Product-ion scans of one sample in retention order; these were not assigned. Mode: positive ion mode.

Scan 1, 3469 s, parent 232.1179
57.005 87
58.956 51
68.957 32
84.872 40
103.040 23
109.084 28
119.080 22
145.053 32
159.027 40
163.058 52
173.148 42
186.979 25
189.108 24
215.154 100

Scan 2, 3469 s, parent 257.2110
54.971 50
56.926 100
68.991 54
71.056 33
83.000 39
95.025 34
99.011 36
108.042 38
136.028 25
141.092 26
142.030 52
173.135 26
183.138 38
238.995 27

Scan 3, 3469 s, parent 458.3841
71.041 12
84.042 13
120.111 14
127.061 100
153.096 15
199.128 54
203.131 74
210.201 17
268.066 12
396.252 20
424.173 15
440.008 30
441.064 13
456.659 16

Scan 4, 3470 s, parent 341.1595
54.892 15
56.945 6
72.960 90
75.049 4
80.993 6
91.106 100
99.020 84
269.163 4
324.859 26
325.260 15

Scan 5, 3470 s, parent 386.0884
72.951 18
90.999 25
148.980 22
166.992 14
218.975 27
221.095 25
222.057 33
224.978 97
226.100 100
227.025 13
239.041 34
240.059 39
296.160 23
300.009 25

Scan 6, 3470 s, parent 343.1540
56.980 19
73.009 33
75.017 12
80.959 9
85.118 11
90.972 60
92.053 9
98.925 11
104.978 45
122.939 13
149.021 9
163.065 100
325.378 8
327.144 15

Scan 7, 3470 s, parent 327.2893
56.891 9
66.950 4
71.082 5
85.090 5
94.948 10
99.035 100
137.011 5
152.993 23
174.930 11
228.033 11
228.990 5
232.958 31
251.105 13

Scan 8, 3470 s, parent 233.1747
56.923 100
58.905 95
69.072 38
85.002 45
95.102 42
105.078 65
107.021 35
109.095 42
121.120 52
162.956 37
177.013 39
191.207 36
215.190 36
218.985 36

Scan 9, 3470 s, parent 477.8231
167.060 85
220.924 68
221.261 74
222.038 65
224.954 100
226.784 57
239.020 84
240.003 71
241.059 73
294.962 65
295.982 84
298.196 91
370.991 77
372.073 85

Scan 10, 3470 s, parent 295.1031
54.944 21
56.919 37
72.956 32
73.971 30
81.092 23
92.015 22
99.016 26
225.955 100
226.977 87
228.020 99
229.997 21
267.949 27
281.988 33
283.999 27

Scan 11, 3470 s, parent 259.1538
55.011 76
56.990 55
95.107 73
99.041 42
100.993 93
105.046 54
111.046 91
128.988 100
134.996 43
157.038 48
158.979 65
189.118 45
214.852 53
216.829 50

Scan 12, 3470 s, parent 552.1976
167.034 27
221.110 69
222.109 27
223.028 47
225.015 60
227.030 38
239.183 100
240.084 47
241.051 75
297.015 36
299.010 36
301.044 28
370.992 33
371.296 25

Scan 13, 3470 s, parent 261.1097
57.049 34
83.117 22
109.108 24
120.996 28
131.969 22
148.896 36
158.973 35
159.846 100
169.959 24
185.147 27
203.088 22
215.130 43
215.994 99
218.909 44

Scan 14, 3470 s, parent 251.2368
57.014 9
59.005 100
95.108 9
99.046 16
117.068 5
120.090 7
149.000 30
153.028 7
174.992 5
177.078 4
233.089 9

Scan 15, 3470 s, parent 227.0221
54.905 20
56.904 6
69.002 27
83.062 11
95.067 10
100.075 100
105.035 8
108.038 26
109.018 6
111.056 8
114.058 13
115.060 12
150.929 18
172.986 6

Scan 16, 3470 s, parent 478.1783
148.983 42
167.057 35
221.141 56
223.038 46
225.003 76
227.040 60
239.073 63
241.081 64
295.184 28
297.111 73
299.053 34
300.179 23
300.947 62
371.038 100

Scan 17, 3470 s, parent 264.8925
57.018 28
68.933 39
94.994 45
145.096 30
148.882 42
159.110 44
165.029 36
172.979 28
177.054 46
190.944 37
205.131 62
218.963 31
229.048 42
247.196 100

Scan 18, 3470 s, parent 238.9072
56.910 9
58.981 9
69.060 7
72.993 17
89.029 33
91.079 86
95.055 14
105.086 34
109.015 8
122.952 14
133.078 9
148.912 6
166.978 7
221.078 100

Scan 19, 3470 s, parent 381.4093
55.013 24
57.001 100
59.004 28
71.040 63
91.007 36
97.104 46
111.081 56
166.858 47
171.135 23
195.145 31
223.240 25
289.071 24
335.073 27
363.138 41

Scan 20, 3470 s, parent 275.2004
56.905 43
69.009 20
71.069 44
80.973 17
95.123 18
135.086 27
149.022 31
151.168 21
161.065 18
163.202 22
202.107 19
217.085 19
257.067 52
275.197 100

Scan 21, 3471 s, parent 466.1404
169.134 37
227.120 22
241.001 28
330.173 19
343.101 35
344.966 23
345.403 19
353.731 18
360.943 73
362.862 100
363.208 43
430.057 20
431.301 26
432.963 49

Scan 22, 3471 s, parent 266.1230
58.943 79
94.992 33
125.029 25
130.960 28
136.007 44
142.013 35
149.142 38
163.810 24
196.092 23
198.991 69
224.065 100
238.207 25
240.822 24
248.947 25

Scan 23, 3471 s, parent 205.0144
56.984 12
83.085 11
87.005 23
95.034 17
100.980 20
117.011 11
118.987 11
121.011 18
123.023 24
123.996 16
135.077 14
145.029 15
149.005 100
187.151 23

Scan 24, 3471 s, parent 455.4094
71.103 21
84.968 16
167.062 44
210.064 13
231.151 100
254.209 22
268.013 19
275.147 12
332.883 14
341.110 19
367.155 19
409.243 13
437.413 18
438.338 13

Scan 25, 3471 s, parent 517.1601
73.035 25
90.976 25
157.955 10
166.857 22
220.923 63
224.999 95
238.991 100
295.070 30
298.993 11
318.891 11
355.152 18
359.183 17
499.081 13
517.156 30

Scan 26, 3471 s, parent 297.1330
54.904 22
56.983 21
69.021 7
73.012 29
74.976 8
80.981 19
83.012 7
91.037 18
225.055 35
226.101 16
227.099 100
229.032 16
281.097 9
282.890 8

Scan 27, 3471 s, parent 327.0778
72.967 9
91.082 7
99.006 23
110.994 4
221.064 68
225.020 23
226.855 6
234.035 11
238.186 6
239.033 100

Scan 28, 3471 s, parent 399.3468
54.996 59
56.956 99
70.994 91
72.058 30
83.020 49
88.053 56
101.016 60
111.050 58
128.997 85
142.956 34
199.037 100
200.182 30
259.117 51
300.022 32

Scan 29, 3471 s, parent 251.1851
57.008 39
58.993 100
86.964 20
98.919 25
100.939 29
149.911 23
151.981 23
182.045 14
196.006 58
206.027 26
224.157 21
228.980 34
233.986 20
235.238 60

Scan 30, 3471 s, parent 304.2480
54.974 6
57.015 5
69.020 53
83.005 4
98.982 15
111.049 100
113.081 14
143.071 7
160.066 4
199.142 11
214.933 6
216.004 5

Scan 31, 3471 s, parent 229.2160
56.926 6
68.906 40
73.016 7
82.956 11
88.036 24
94.908 7
100.017 100
105.087 8
108.013 34
109.108 10
114.090 22
115.079 23
141.987 6
150.987 13

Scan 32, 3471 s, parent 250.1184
57.008 31
81.073 25
84.033 29
88.114 41
94.933 24
98.887 30
100.956 80
161.922 61
194.037 20
204.067 42
205.836 34
222.102 47
227.016 29
232.056 100

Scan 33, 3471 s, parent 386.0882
72.957 24
91.030 24
148.967 41
166.878 23
221.131 34
223.060 32
225.008 59
226.056 29
227.027 100
238.930 23
241.070 33
297.017 29
300.880 21
301.238 20

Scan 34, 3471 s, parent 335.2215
56.903 9
68.991 5
70.980 5
85.080 35
90.960 7
120.900 7
149.011 100
241.013 7
241.773 5
275.312 4
289.126 5

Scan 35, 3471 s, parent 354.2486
56.936 34
58.987 54
71.014 58
85.053 18
87.042 100
88.014 20
98.962 15
100.949 25
103.086 38
207.108 13
210.171 14
263.837 14
292.195 12
337.265 13

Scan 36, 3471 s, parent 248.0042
70.019 32
71.022 35
97.113 34
134.058 52
136.018 48
149.157 41
162.011 59
164.115 65
188.112 36
188.901 44
204.043 31
219.970 66
224.971 100
230.065 64

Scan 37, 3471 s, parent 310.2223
56.890 17
59.907 16
95.016 5
97.078 8
98.860 5
101.089 100
123.027 5
149.148 7
175.977 7
191.974 4
198.093 4
214.187 7
265.043 19
292.079 6

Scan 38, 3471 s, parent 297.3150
54.916 34
57.042 20
70.971 14
73.031 23
74.075 16
86.938 15
88.107 25
91.019 19
226.031 53
227.031 62
228.071 100
238.197 14
281.942 19
284.004 16

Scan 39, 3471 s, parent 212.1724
67.074 35
89.103 45
95.070 51
96.096 65
105.017 31
109.093 46
112.089 29
123.056 55
130.105 28
133.110 31
144.879 29
146.119 30
166.027 42
202.165 100

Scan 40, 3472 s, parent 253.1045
57.023 78
69.096 22
81.099 26
84.965 41
95.003 26
97.073 26
99.038 100
109.103 22
123.037 28
141.052 90
159.153 21
179.141 40
197.018 87
235.291 27

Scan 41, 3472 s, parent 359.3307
99.038 100
100.031 41
269.197 5
269.949 6
270.280 8

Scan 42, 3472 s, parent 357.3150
56.934 18
73.027 83
74.915 26
85.069 13
91.028 99
98.944 27
109.137 17
114.911 17
142.906 24
163.094 17
270.872 15
287.025 100
311.273 14
339.239 24

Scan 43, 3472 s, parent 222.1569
73.052 90
73.979 47
75.002 4
86.073 9
87.020 5
91.033 100
92.020 58
94.948 5
137.927 4
140.028 18
162.108 4
179.889 5
204.039 42

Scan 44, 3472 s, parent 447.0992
57.040 22
71.025 29
72.982 29
85.047 38
91.067 32
98.993 34
100.102 15
149.041 100
151.071 11
167.015 24
343.013 16
359.085 16
359.932 14
361.027 73

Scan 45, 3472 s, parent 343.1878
57.062 25
73.032 44
91.056 51
98.954 25
100.124 10
104.962 81
149.109 15
163.099 100
201.911 20
202.258 16
220.033 29
231.033 22
325.196 12
327.038 44

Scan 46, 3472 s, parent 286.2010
57.032 24
85.005 8
97.104 7
144.904 35
160.991 25
162.964 52
173.099 9
178.911 12
216.897 20
218.983 100
244.857 19
263.167 14
269.248 7
269.984 11

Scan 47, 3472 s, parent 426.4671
56.990 19
99.900 19
100.972 74
182.207 14
210.240 41
227.282 16
228.983 100
271.078 50
297.004 33
314.379 14
336.126 13
343.176 14
394.880 24
404.660 24

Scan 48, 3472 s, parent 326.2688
56.925 4
95.014 5
99.015 100
153.040 15
170.962 4
174.954 16
229.073 6
232.991 28
251.002 19

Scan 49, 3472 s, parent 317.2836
69.071 57
81.043 51
83.043 82
84.957 58
110.953 76
111.954 52
123.095 99
134.974 57
160.966 52
197.865 53
203.030 56
221.256 100
229.102 61
256.818 61

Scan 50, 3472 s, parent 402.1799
98.999 95
100.026 36
148.995 22
171.095 30
221.053 33
222.123 46
225.012 75
226.092 100
238.978 49
240.092 59
295.126 23
296.162 83
300.006 42
314.115 28

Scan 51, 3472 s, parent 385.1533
73.049 24
91.051 34
162.018 26
167.030 26
221.000 38
223.009 44
224.931 83
226.183 35
227.093 100
239.117 25
241.020 41
245.957 46
297.052 32
301.075 29

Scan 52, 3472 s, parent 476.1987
150.015 68
167.041 62
221.076 60
222.203 53
226.005 47
227.145 52
228.051 63
239.158 52
240.136 90
241.241 74
242.060 52
298.031 70
301.065 100
372.011 73

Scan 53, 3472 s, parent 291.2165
57.030 100
58.954 31
68.910 17
94.881 17
99.090 16
114.945 15
118.960 17
123.100 22
147.075 23
161.155 15
164.966 16
189.161 20
209.088 15
273.226 18

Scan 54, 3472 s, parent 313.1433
54.902 73
56.932 31
81.106 50
90.986 96
92.037 58
121.095 55
139.047 100
149.082 63
151.032 29
185.078 31
203.068 81
225.140 32
226.059 86
226.950 28

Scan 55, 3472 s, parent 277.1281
56.952 18
95.090 8
99.018 7
119.031 6
132.977 14
156.965 30
159.050 16
176.976 5
179.214 6
183.051 7
217.048 7
221.112 16
235.163 100
259.005 6

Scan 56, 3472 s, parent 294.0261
56.892 38
87.064 28
100.971 90
101.982 40
156.958 29
161.060 55
164.025 85
182.047 31
203.241 39
220.781 36
221.217 42
238.158 100
248.047 27
258.142 27

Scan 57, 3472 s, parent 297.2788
54.956 29
56.928 20
69.036 8
72.986 24
74.975 10
80.995 16
90.948 23
93.089 14
225.126 34
225.922 11
227.033 100
229.085 14
281.146 10
282.859 11

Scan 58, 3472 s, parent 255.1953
54.914 37
57.074 100
68.981 76
82.974 46
85.010 38
97.089 33
98.997 32
111.027 46
114.066 26
125.052 27
135.054 28
142.031 64
182.993 26
199.234 26

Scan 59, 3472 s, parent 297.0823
54.909 37
56.906 23
72.985 29
82.025 30
91.080 22
99.029 39
181.986 18
226.102 54
227.070 45
227.958 100
228.287 18
228.942 24
229.768 17
282.022 21

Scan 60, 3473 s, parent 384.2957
56.925 30
58.982 100
70.938 18
95.130 15
117.030 17
137.148 13
138.962 13
153.926 18
220.843 13
260.953 17
316.118 18
326.849 13
355.816 16
366.405 17

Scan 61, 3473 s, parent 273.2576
69.072 27
81.085 21
85.037 25
95.086 32
110.988 28
149.021 24
174.939 74
187.148 20
212.096 22
214.822 31
215.233 28
217.124 30
245.303 23
255.274 100

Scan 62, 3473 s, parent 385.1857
90.976 32
162.942 30
166.978 30
218.829 40
219.179 24
221.036 26
222.061 39
225.057 79
226.000 95
239.070 39
239.877 24
240.203 30
245.008 100
262.943 77

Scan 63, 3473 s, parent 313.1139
54.906 78
79.045 5
80.998 47
91.096 99
92.073 53
99.033 10
149.042 42
149.916 36
225.091 100
226.009 5

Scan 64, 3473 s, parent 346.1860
54.943 11
81.087 13
87.034 13
99.036 100
108.077 9
140.086 9
150.122 8
198.849 13
199.865 9
211.070 9
221.950 24
222.941 14
256.835 14
328.072 11

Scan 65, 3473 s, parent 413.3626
57.010 49
70.901 60
71.994 86
141.036 47
171.033 56
202.153 47
229.792 49
233.780 100
263.085 54
302.265 54
358.007 65
360.995 97
369.994 59
384.974 55

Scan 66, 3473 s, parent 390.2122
99.049 100
129.002 45
135.047 59
148.036 37
149.058 40
187.222 55
226.998 53
227.767 38
249.218 45
285.192 43
299.805 46
355.002 81
372.293 66
373.199 65

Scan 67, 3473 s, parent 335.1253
56.936 3
119.065 2
121.044 10
148.929 26
191.047 2
221.205 2
241.195 3
244.993 3
251.198 2
252.908 2
270.701 4
288.977 2
317.025 5
335.130 100

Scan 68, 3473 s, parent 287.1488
54.974 17
57.004 14
68.927 36
73.004 13
81.021 12
99.032 100
111.108 24
117.071 19
160.994 13
161.977 60
162.908 12
171.877 10
218.178 26
220.062 14

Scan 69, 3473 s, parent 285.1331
54.916 14
56.972 16
88.067 36
89.061 16
98.999 52
142.064 59
142.990 38
144.083 47
159.897 100
169.891 17
172.003 17
215.956 60
244.019 28
268.800 14

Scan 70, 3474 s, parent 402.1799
57.001 55
70.953 48
99.017 29
148.904 100
166.944 34
222.065 32
227.057 49
228.181 56
239.022 46
241.144 41
242.065 42
298.017 85
299.185 31
299.877 32

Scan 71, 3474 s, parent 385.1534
71.034 12
72.967 14
91.002 14
101.086 24
111.047 57
129.063 100
147.028 46
223.050 11
226.997 16
227.963 17
246.918 15
284.981 14
354.958 21
355.310 15

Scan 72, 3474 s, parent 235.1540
56.991 100
84.995 5
94.962 8
101.107 8
107.074 5
109.090 6
123.010 6
161.134 5
179.085 90
217.138 4
218.184 5

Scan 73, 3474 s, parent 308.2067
56.916 46
58.916 63
73.008 21
90.906 10
99.074 9
101.086 100
121.025 11
143.058 11
166.938 9
214.018 11
236.120 11
244.254 9
290.218 15
290.902 10

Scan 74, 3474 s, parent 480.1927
148.867 35
151.137 34
167.122 33
223.144 86
225.032 45
241.037 40
242.160 40
242.800 33
298.966 52
301.077 33
302.776 79
357.230 44
359.070 39
373.120 100

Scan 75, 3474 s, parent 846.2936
90.891 32
149.156 18
221.091 29
225.024 100
238.996 32
294.978 41
298.882 54
307.144 17
369.038 22
445.254 17
509.503 25
518.516 18
543.572 17
693.473 26

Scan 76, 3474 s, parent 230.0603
54.990 13
56.971 18
69.078 26
70.087 16
87.981 22
88.883 35
100.073 100
101.002 56
115.034 40
140.863 12
148.048 28
184.074 26
202.148 23
212.155 13

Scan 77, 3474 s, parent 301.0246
56.940 14
99.051 24
112.978 19
126.004 13
173.073 18
210.903 22
214.973 27
215.869 18
216.222 21
229.036 25
241.996 100
254.878 42
260.064 20
283.096 34

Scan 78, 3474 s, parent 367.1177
57.004 6
58.977 16
100.985 100
175.155 6
225.949 5
226.878 22
237.972 8
243.963 22
244.977 21
245.284 7
280.147 7
322.234 10
350.172 17
350.979 8

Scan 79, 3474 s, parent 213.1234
54.989 68
57.020 53
69.013 100
80.948 17
83.054 29
92.942 25
95.072 26
99.074 68
106.957 19
124.954 17
126.133 37
135.085 18
141.149 34
157.163 29

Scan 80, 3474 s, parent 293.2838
56.956 13
58.940 7
92.975 4
97.116 4
101.112 100
109.054 9
123.092 13
137.173 6
149.027 12
162.951 6
202.107 5
209.146 5
247.115 6
275.260 5

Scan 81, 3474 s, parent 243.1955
54.991 100
56.948 56
81.034 31
95.031 31
102.011 75
112.997 60
116.979 35
123.137 28
145.124 34
158.849 40
177.910 31
187.171 33
196.973 31
215.103 27

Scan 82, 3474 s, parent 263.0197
59.005 6
95.122 5
101.101 6
149.128 6
161.869 8
164.007 5
189.850 5
194.997 4
203.890 23
204.203 10
205.971 6
222.096 100
236.238 4

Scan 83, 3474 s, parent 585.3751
102.038 29
184.143 35
187.180 51
284.088 66
307.964 36
340.064 36
385.230 32
397.080 39
418.951 35
451.059 27
454.699 100
505.281 36
542.259 44
546.401 29

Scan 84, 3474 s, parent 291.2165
54.918 29
56.941 71
57.989 27
89.127 29
98.935 35
120.937 47
141.903 50
143.079 34
159.809 27
231.964 100
234.084 37
250.890 47
252.157 55
273.955 33

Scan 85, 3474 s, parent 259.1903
57.005 32
95.119 37
98.908 63
101.124 45
111.048 54
129.068 37
147.061 31
158.967 73
167.078 36
175.003 56
213.025 38
215.017 100
217.059 56
241.130 33

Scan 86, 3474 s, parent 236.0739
55.927 17
56.927 100
57.949 31
58.947 23
76.999 11
95.020 33
104.117 25
105.118 13
123.957 10
141.088 47
159.055 12
179.059 28
180.106 88
219.121 96

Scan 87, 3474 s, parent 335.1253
70.928 56
81.017 51
84.981 66
121.057 59
149.907 55
167.949 36
168.953 36
170.876 57
187.037 69
242.050 54
290.878 37
291.256 59
305.965 41
318.175 100

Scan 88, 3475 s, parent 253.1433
56.945 82
68.997 26
80.943 25
84.972 18
95.077 27
98.985 98
108.986 33
123.097 30
140.937 55
179.204 22
197.045 100
225.175 23
228.979 73
235.131 28

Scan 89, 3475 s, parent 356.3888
56.928 38
71.072 16
73.005 88
85.011 8
90.926 48
91.965 14
161.035 15
176.128 8
177.092 12
249.144 29
269.973 20
284.752 18
285.092 28
286.018 100

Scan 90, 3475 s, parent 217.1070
77.000 21
95.054 100
105.071 20
140.936 36
203.169 6

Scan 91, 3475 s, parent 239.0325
54.921 13
57.011 24
58.910 13
73.094 39
88.994 38
90.953 61
105.063 46
108.945 10
123.000 14
149.018 12
163.012 14
167.163 11
179.134 12
221.108 100

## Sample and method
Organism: Homo sapiens
Acquired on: Orbitrap Eclipse
Method: MS/MS in quadrupole linear ion trap
Material: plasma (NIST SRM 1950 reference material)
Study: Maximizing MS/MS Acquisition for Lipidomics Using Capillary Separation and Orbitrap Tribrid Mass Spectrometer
